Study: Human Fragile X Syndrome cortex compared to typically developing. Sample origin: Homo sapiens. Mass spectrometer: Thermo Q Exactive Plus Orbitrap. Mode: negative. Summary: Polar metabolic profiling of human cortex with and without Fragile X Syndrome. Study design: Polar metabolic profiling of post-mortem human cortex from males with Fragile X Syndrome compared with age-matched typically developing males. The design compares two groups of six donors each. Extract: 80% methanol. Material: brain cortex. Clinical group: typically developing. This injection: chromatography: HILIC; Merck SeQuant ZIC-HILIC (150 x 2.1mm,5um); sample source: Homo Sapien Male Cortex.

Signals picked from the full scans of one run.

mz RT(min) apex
157.051 12.52 1.0e5
147.067 12.52 8.7e4
133.051 12.52 8.4e4
175.062 12.52 8.0e4
123.055 12.52 7.9e4
107.024 12.52 7.6e4
189.078 12.52 6.6e4
162.066 12.52 6.3e4
124.051 12.52 5.9e4
160.051 12.52 5.7e4
146.035 12.52 5.4e4
149.046 12.52 5.4e4
119.024 12.52 5.1e4
95.024 12.52 4.8e4
252.133 12.52 4.6e4
177.077 12.52 4.2e4
109.040 12.55 3.4e5
132.056 12.55 2.6e5
83.024 12.55 2.0e5
91.029 12.55 1.3e5
150.066 12.55 7.4e4
110.035 12.55 6.6e4
137.035 12.55 4.8e4
173.046 12.55 4.4e4
216.089 12.55 3.8e4
113.034 12.55 3.7e4
195.050 12.57 7.9e4
145.103 12.57 5.7e4
170.081 12.57 3.6e4
447.942 12.57 5.8e4
143.107 12.59 2.7e5
216.051 12.59 2.2e5
172.061 12.59 1.2e5
462.004 12.59 9.9e4
461.990 12.59 7.0e4
424.036 12.59 6.4e4
510.118 12.59 6.0e4
236.105 12.59 4.7e4
444.943 12.59 3.7e4
440.022 12.60 8.7e4
